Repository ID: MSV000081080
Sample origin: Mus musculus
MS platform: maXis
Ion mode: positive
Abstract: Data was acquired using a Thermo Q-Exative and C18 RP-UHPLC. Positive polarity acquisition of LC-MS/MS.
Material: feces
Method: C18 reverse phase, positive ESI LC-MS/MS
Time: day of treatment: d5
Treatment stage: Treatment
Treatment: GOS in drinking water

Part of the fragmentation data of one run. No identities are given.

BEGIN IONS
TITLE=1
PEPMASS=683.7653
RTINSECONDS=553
197.111 3
333.176 3
377.198 3
439.261 4
447.278 3
609.361 3
635.063 3
681.420 4
681.743 4
683.763 100
END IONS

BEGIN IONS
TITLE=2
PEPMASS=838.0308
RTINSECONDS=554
157.119 3
317.146 3
433.227 3
447.280 4
679.431 3
790.830 3
791.153 6
791.494 3
835.171 3
838.032 100
END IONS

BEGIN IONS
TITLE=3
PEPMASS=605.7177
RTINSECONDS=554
117.088 7
137.099 5
175.128 5
331.197 7
380.231 5
389.238 7
447.277 10
461.274 6
505.315 5
605.715 100
END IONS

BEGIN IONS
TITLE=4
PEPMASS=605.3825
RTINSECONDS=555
99.078 5
117.087 4
313.190 4
331.198 6
389.236 6
403.237 5
447.284 4
448.276 4
588.107 4
605.380 100
END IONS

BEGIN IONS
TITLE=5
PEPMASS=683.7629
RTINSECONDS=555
133.081 2
324.176 3
388.230 2
433.242 2
454.776 4
505.296 3
628.731 3
668.910 3
681.096 3
683.762 100
END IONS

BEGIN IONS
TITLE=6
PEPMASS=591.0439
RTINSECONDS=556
117.088 10
233.162 7
313.186 6
389.245 6
447.276 7
505.316 5
587.849 5
588.108 5
589.360 4
591.040 100
END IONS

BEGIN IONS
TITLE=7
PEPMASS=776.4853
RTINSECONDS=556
117.089 6
133.082 7
166.084 6
179.112 4
313.188 4
371.226 4
716.802 4
717.119 6
729.781 5
776.485 100
END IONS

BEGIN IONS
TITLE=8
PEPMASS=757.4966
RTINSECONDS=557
115.072 2
117.089 3
175.127 3
389.237 2
447.279 2
448.287 2
505.322 2
563.359 2
679.441 2
757.498 100
END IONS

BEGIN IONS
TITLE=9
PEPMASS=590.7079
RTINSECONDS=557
233.173 6
389.239 11
417.225 5
497.303 5
505.329 6
587.867 6
588.106 10
588.358 5
588.872 5
590.708 100
END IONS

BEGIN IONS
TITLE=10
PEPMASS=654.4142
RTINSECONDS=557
117.087 5
133.083 4
177.105 4
347.193 4
419.246 4
505.305 4
535.323 4
651.716 5
652.391 4
654.412 100
END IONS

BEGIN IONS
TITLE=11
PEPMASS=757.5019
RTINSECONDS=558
117.089 1
186.120 2
389.241 1
447.286 2
505.323 2
563.368 1
564.368 1
621.408 2
679.452 1
757.501 100
END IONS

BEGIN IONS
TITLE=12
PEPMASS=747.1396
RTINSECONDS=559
117.089 9
175.129 12
186.120 9
389.243 15
447.280 13
505.323 15
563.367 11
621.402 11
679.442 9
747.139 100
END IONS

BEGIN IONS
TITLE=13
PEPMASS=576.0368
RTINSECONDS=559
90.978 5
185.889 5
389.243 10
446.257 9
463.280 7
491.316 6
505.321 12
509.312 6
574.014 6
576.034 100
END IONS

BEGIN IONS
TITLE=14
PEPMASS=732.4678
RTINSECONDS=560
177.109 2
397.208 3
432.764 3
579.358 2
672.769 4
683.419 3
712.100 3
729.782 2
730.796 2
732.468 100
END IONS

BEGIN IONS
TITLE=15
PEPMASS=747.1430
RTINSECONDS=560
117.088 12
233.168 7
331.204 10
389.242 20
447.284 11
505.322 13
563.368 11
679.442 7
737.489 11
747.141 100
END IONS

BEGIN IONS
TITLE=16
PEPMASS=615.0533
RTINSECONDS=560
99.078 8
115.070 8
177.108 9
184.888 8
231.082 7
405.208 8
405.234 8
595.378 8
613.380 21
615.054 100
END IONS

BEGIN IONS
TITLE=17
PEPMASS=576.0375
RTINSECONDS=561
115.070 8
117.088 10
133.085 11
389.243 17
433.241 8
489.293 9
503.310 8
540.310 8
574.369 9
576.036 100
END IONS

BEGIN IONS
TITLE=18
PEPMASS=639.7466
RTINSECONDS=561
108.084 3
117.090 4
313.195 3
373.234 3
405.239 3
447.290 3
506.328 5
540.318 3
581.342 3
639.745 100
END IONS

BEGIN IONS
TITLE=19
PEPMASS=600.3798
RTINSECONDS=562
108.084 7
328.187 8
361.177 9
366.205 9
374.224 7
389.238 9
419.221 7
477.266 7
525.334 8
600.381 100
END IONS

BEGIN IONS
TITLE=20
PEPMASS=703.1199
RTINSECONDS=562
87.044 3
115.072 3
117.089 4
184.890 2
377.209 2
483.301 3
643.754 3
700.424 3
700.770 2
703.117 100
END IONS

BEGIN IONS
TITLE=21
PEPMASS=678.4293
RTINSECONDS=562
133.083 7
344.209 6
389.243 7
446.282 6
447.284 8
487.304 6
625.406 6
654.424 10
654.752 6
678.429 100
END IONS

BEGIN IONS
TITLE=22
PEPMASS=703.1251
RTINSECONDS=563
108.083 2
150.094 2
405.242 2
410.250 2
417.268 2
439.261 2
468.292 3
700.105 3
700.441 3
703.123 100
END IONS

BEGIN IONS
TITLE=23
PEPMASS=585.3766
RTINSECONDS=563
108.083 10
317.149 8
375.205 12
389.237 10
491.297 7
563.379 8
565.358 8
566.031 8
582.392 8
585.374 100
END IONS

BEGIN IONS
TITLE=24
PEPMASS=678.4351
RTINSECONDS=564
117.091 7
133.085 9
157.124 7
403.229 7
404.752 9
491.284 7
625.074 10
654.089 9
659.099 7
678.433 100
END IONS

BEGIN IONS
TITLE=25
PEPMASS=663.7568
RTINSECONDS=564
108.086 6
115.074 6
117.089 10
388.250 5
389.249 7
607.366 5
639.754 7
644.419 7
661.432 7
663.757 100
END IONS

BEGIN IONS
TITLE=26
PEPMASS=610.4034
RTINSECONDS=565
87.045 9
115.075 6
275.148 4
313.189 5
391.221 5
439.277 6
448.287 4
551.334 4
608.042 4
610.400 100
END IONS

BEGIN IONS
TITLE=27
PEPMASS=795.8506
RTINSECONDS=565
331.206 6
375.234 8
389.245 7
505.333 8
563.367 6
741.460 6
757.517 6
793.521 26
794.022 9
795.851 100
END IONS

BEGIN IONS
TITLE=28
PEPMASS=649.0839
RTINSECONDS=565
313.197 8
373.233 7
380.239 8
389.247 8
418.246 8
621.394 7
624.743 10
625.077 10
625.741 11
649.085 100
END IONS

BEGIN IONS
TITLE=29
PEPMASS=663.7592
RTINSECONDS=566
115.077 6
117.089 10
461.275 6
493.306 6
639.425 8
644.413 6
660.912 8
661.175 6
661.421 16
663.759 100
END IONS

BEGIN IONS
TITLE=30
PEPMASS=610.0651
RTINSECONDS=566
115.075 2
117.090 2
389.242 4
410.251 2
447.290 2
448.285 2
505.332 3
563.367 3
598.382 2
610.065 100
END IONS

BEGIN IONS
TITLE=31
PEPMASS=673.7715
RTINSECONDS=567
117.091 3
157.122 2
175.134 2
446.777 4
625.063 2
671.080 3
671.425 3
671.926 5
672.170 7
673.771 100
END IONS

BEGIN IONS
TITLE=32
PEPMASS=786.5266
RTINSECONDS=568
186.122 1
389.245 2
447.286 2
505.325 2
563.365 1
737.490 1
766.159 2
766.482 1
766.830 1
786.527 100
END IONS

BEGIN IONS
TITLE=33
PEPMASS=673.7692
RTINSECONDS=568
175.133 3
313.188 2
331.201 2
447.282 3
535.329 2
563.361 2
671.076 2
671.418 2
672.169 3
673.767 100
END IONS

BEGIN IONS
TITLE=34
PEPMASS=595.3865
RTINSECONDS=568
175.132 3
347.197 2
359.206 2
388.734 2
389.245 2
438.291 2
447.285 3
505.320 3
533.337 2
595.384 100
END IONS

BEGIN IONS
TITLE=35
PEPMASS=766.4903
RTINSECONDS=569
99.077 3
108.082 3
115.072 5
316.177 3
549.338 3
585.359 3
681.427 3
712.442 3
720.111 4
766.489 100
END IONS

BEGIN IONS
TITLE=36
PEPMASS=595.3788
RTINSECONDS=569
99.076 2
117.089 4
255.151 2
313.188 3
389.243 4
447.280 3
475.287 2
505.317 3
563.360 5
595.377 100
END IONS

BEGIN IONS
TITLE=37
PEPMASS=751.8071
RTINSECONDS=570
115.074 2
133.080 3
367.212 2
505.801 2
548.825 2
697.428 3
697.761 3
698.110 3
704.763 3
751.807 100
END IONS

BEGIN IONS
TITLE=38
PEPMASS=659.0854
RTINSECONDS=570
108.081 2
117.088 3
175.131 2
255.150 2
313.186 2
424.249 3
447.279 2
505.315 2
656.403 2
659.084 100
END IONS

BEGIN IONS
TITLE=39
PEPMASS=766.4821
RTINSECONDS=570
108.081 5
115.072 5
117.089 8
133.088 5
166.089 6
233.167 6
707.125 5
712.096 4
712.453 7
766.480 100
END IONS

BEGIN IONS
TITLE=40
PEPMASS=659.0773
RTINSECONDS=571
108.082 2
117.083 2
331.197 2
389.231 3
447.274 3
505.312 2
506.319 2
621.388 2
656.391 3
659.076 100
END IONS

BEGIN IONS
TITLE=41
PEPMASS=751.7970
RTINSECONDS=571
393.189 2
453.253 2
477.278 2
490.299 2
505.291 2
695.413 2
697.404 2
705.423 2
749.450 3
751.796 100
END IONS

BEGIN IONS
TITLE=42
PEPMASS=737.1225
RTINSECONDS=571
117.087 3
133.081 3
157.114 2
388.220 2
454.263 3
565.335 2
688.750 2
734.098 3
735.450 2
737.123 100
END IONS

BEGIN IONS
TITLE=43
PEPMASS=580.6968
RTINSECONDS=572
117.085 3
147.099 3
255.148 3
389.235 3
447.275 4
482.297 5
482.796 3
505.317 4
563.345 3
580.695 100
END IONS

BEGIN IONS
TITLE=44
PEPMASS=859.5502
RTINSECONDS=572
115.070 3
172.099 2
175.128 2
186.115 2
201.120 2
419.243 2
563.353 2
814.832 2
856.522 2
859.549 100
END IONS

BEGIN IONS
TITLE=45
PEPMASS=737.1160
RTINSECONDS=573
89.053 3
115.067 2
133.081 2
157.115 2
374.203 2
563.345 3
682.737 2
688.419 3
734.420 2
737.117 100
END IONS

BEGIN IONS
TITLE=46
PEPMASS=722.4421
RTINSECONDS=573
99.078 2
133.080 2
391.213 2
497.299 2
673.748 2
674.077 2
719.422 2
719.752 2
720.107 3
722.443 100
END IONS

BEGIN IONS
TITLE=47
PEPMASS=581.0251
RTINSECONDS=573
128.895 6
184.879 5
233.168 4
331.187 5
371.222 5
389.228 5
447.272 7
535.322 4
579.324 11
581.025 100
END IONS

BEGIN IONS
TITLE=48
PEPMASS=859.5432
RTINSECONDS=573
117.087 3
505.309 2
651.392 2
709.438 2
800.824 2
814.815 3
815.170 3
815.492 2
856.887 2
859.543 100
END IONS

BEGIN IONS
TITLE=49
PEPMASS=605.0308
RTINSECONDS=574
144.068 6
233.162 9
345.187 6
389.229 6
433.217 6
487.301 6
505.306 10
580.696 7
602.353 7
605.032 100
END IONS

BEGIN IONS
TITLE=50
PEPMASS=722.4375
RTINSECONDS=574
115.068 2
117.086 2
419.235 2
432.746 2
439.250 2
461.265 2
668.055 2
719.424 2
719.922 1
722.438 100
END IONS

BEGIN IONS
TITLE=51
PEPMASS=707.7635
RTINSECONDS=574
99.075 3
133.081 3
347.181 2
371.217 2
377.197 2
432.246 2
659.077 3
659.396 3
705.413 2
707.763 100
END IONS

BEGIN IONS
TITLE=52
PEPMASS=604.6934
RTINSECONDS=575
165.096 12
393.186 11
402.229 14
419.240 12
432.244 11
482.281 11
503.287 11
549.813 13
563.339 11
604.695 100
END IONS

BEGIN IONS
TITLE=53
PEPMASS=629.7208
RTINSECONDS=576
108.079 2
117.086 2
380.226 2
389.228 4
447.269 2
563.341 3
621.382 2
627.871 3
628.123 6
629.720 100
END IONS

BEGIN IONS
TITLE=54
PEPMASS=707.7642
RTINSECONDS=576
87.040 2
117.083 1
389.231 2
403.222 1
475.271 2
512.798 1
535.314 1
565.322 2
659.394 2
707.764 100
END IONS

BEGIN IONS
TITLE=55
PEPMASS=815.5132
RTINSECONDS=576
117.085 2
175.125 2
447.271 2
505.306 2
563.346 2
621.387 2
622.385 2
737.456 2
760.793 1
815.516 100
END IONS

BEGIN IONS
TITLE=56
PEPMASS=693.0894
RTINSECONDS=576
89.055 4
117.084 4
133.078 3
475.277 3
581.331 3
690.071 3
690.422 3
690.929 3
691.072 5
693.089 100
END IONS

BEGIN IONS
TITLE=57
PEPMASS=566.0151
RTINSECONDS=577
117.087 4
158.954 5
331.188 6
332.158 6
375.221 5
389.231 4
431.250 4
476.261 4
491.311 4
566.012 100
END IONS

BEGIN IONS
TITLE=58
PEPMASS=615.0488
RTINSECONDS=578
99.079 2
175.122 2
389.231 2
391.212 2
405.225 2
419.240 3
438.765 2
447.269 5
505.309 5
615.048 100
END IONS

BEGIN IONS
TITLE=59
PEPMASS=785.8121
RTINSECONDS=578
433.206 2
541.338 3
582.329 2
629.869 3
655.367 2
707.438 3
732.109 5
737.787 3
755.427 2
785.812 100
END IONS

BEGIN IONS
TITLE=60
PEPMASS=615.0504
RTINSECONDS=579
331.194 3
389.231 3
446.262 3
447.268 3
505.310 3
521.304 2
563.351 3
613.115 2
613.364 3
615.052 100
END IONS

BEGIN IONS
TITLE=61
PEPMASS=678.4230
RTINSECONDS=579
366.208 2
446.265 2
463.260 2
642.646 2
659.081 2
675.398 3
675.658 3
675.902 3
676.079 2
678.421 100
END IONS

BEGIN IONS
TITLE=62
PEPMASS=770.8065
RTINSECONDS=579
99.075 2
115.070 3
173.091 3
382.210 3
403.222 2
523.293 2
711.423 2
722.439 4
722.784 3
770.806 100
END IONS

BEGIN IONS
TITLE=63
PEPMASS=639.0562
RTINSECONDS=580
313.181 7
409.250 6
447.274 6
505.309 8
564.345 6
614.706 6
615.046 8
615.374 6
637.150 6
639.057 100
END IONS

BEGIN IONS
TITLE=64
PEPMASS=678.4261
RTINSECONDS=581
117.087 2
215.137 2
389.231 2
405.235 2
463.275 2
475.289 2
505.313 2
653.384 2
675.663 2
678.426 100
END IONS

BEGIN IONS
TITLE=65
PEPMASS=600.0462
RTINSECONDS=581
117.087 5
157.118 2
331.196 2
347.187 2
366.215 2
380.230 2
405.232 3
419.245 3
463.277 2
600.044 100
END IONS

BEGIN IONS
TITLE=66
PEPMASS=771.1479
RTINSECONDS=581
151.078 2
447.264 4
495.265 2
593.371 2
717.445 3
722.443 2
724.441 2
768.448 2
768.987 2
771.147 100
END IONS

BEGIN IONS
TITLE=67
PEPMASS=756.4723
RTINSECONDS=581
117.088 3
133.080 2
374.211 2
446.267 2
521.311 2
533.323 2
541.327 2
678.096 2
753.466 2
756.472 100
END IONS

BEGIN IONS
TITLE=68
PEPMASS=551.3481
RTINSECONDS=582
109.095 6
117.083 8
159.133 6
313.189 8
380.734 5
389.253 8
409.251 8
545.845 9
548.332 5
551.349 100
END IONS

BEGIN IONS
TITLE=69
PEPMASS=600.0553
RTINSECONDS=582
117.089 2
389.243 4
395.246 3
424.269 2
447.284 3
477.295 2
505.320 2
563.362 3
593.373 2
600.055 100
END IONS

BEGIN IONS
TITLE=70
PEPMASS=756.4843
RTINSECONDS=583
117.090 2
381.218 2
449.266 2
468.284 2
469.271 2
505.315 3
702.451 2
712.695 2
753.471 2
756.485 100
END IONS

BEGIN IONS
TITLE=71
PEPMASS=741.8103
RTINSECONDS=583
117.088 2
359.213 2
374.227 2
461.278 3
678.437 2
687.762 2
692.780 2
693.443 2
739.119 2
741.810 100
END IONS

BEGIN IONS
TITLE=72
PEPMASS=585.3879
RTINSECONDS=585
108.082 3
117.087 2
313.198 3
389.247 3
447.286 4
467.305 3
505.329 7
545.920 3
583.865 6
585.385 100
END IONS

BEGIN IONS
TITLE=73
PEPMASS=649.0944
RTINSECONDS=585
87.042 2
117.091 3
342.219 2
389.244 2
447.287 3
468.291 2
505.334 3
563.372 2
646.737 2
649.093 100
END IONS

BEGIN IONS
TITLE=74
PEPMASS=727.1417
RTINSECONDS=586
89.060 2
133.085 2
388.240 2
432.268 1
453.286 2
475.301 2
519.329 1
653.401 1
678.429 3
727.141 100
END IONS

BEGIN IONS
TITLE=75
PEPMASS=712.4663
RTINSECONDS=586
99.079 2
361.211 2
410.249 3
565.339 2
663.433 2
664.108 5
709.479 3
710.228 3
710.468 2
712.467 100
END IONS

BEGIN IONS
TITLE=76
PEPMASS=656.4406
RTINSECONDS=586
117.088 75
319.173 64
389.246 82
403.244 83
409.262 72
432.265 66
438.786 61
447.288 100
461.285 65
634.415 83
END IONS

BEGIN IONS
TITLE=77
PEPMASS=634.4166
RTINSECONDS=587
117.090 3
175.130 3
405.242 2
409.259 2
447.285 3
631.401 3
631.647 6
631.895 4
632.152 2
634.415 100
END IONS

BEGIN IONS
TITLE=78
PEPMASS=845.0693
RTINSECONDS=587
175.132 2
505.326 3
563.368 2
679.457 2
790.180 4
790.510 4
790.842 2
841.906 3
843.552 5
845.070 100
END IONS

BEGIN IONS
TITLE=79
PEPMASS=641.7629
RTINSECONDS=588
117.090 61
175.129 72
352.206 59
380.239 63
389.243 61
410.249 71
439.268 91
447.285 100
468.292 64
505.323 73
END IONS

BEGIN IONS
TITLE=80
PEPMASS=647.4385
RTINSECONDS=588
117.089 52
313.192 96
389.243 72
410.257 66
447.290 100
468.790 51
505.328 87
621.414 83
644.079 55
644.416 73
END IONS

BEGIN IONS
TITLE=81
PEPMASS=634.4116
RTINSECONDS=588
388.236 2
447.285 2
467.291 2
505.321 3
563.354 3
631.394 2
631.894 3
632.147 2
632.414 2
634.411 100
END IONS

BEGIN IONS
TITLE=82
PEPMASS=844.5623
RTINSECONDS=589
117.090 2
447.281 3
563.361 2
790.168 4
790.513 4
790.841 2
791.169 3
842.228 2
842.570 2
844.562 100
END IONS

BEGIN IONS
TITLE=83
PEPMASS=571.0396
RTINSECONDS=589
158.965 2
380.232 2
389.239 3
390.243 2
409.260 3
438.278 4
447.284 4
506.338 2
525.833 2
571.038 100
END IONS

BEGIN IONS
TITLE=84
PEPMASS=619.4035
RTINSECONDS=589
351.954 4
393.963 8
413.967 5
415.964 5
455.977 4
475.986 7
477.981 10
539.995 20
558.007 5
619.402 100
END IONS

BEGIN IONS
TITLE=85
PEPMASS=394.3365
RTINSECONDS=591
90.975 1
97.046 1
134.093 21
148.111 1
163.076 1
190.080 1
322.245 5
323.252 5
324.253 3
394.337 100
END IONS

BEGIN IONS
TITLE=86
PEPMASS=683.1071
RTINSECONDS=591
117.089 3
405.236 2
446.271 2
447.279 2
463.273 2
634.399 2
679.434 2
679.668 2
680.749 2
683.105 100
END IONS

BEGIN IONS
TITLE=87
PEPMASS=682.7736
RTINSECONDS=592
157.119 2
313.189 2
389.244 2
433.269 2
447.280 3
621.410 2
634.397 2
634.743 2
679.436 2
682.772 100
END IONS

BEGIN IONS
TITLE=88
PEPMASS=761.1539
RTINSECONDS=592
133.085 2
177.107 2
347.192 2
706.785 2
712.108 5
712.454 3
712.794 4
758.455 2
758.783 2
761.155 100
END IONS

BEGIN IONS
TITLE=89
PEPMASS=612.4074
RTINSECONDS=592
117.089 60
255.150 50
337.202 50
389.243 89
419.253 51
424.261 87
447.281 100
467.296 60
477.288 63
511.329 53
END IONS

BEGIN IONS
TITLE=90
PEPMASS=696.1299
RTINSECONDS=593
177.109 55
313.190 53
363.194 55
389.240 67
447.283 100
563.355 73
621.400 64
692.445 76
693.108 92
693.440 53
END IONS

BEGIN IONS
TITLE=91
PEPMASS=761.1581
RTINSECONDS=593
117.088 2
439.271 2
505.311 2
707.448 2
712.122 3
712.794 4
713.450 2
725.453 2
757.492 2
761.158 100
END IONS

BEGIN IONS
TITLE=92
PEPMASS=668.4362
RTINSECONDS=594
117.088 2
175.129 2
389.242 2
417.260 2
447.280 2
453.283 3
505.320 2
620.070 3
665.431 2
668.434 100
END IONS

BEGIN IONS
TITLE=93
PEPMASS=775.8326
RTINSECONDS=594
133.082 2
389.238 2
607.376 2
665.432 2
697.452 2
697.776 2
721.792 2
731.802 2
746.486 2
775.834 100
END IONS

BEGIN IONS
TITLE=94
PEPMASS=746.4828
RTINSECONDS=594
117.092 2
133.084 4
374.226 3
381.226 2
432.757 2
490.300 2
697.779 5
698.119 4
698.462 3
746.484 100
END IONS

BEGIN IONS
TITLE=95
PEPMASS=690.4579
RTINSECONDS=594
117.089 76
144.074 85
389.240 100
447.282 60
454.267 61
483.297 75
541.334 65
668.100 84
668.434 71
668.781 58
END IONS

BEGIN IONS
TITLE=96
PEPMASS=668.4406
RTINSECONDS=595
108.084 2
389.245 2
391.221 1
402.254 1
446.773 2
447.287 2
505.332 1
526.336 1
563.374 2
668.440 100
END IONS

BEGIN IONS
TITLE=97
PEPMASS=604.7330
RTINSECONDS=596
117.089 2
313.198 2
373.235 2
380.238 2
389.249 2
433.271 3
437.274 2
447.289 4
563.372 2
604.733 100
END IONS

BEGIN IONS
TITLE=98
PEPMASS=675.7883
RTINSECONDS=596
117.091 97
371.235 69
374.223 73
377.209 69
432.264 93
435.252 68
490.303 85
505.325 100
619.737 69
653.762 75
END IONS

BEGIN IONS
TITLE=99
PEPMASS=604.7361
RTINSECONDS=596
380.246 1
389.245 3
402.259 2
409.262 1
431.281 2
447.286 2
505.326 2
549.352 1
602.133 2
604.736 100
END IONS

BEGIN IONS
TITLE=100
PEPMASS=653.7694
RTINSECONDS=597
108.083 2
115.075 2
175.131 2
186.125 2
389.246 2
391.229 2
405.245 2
447.288 2
505.327 3
653.769 100
END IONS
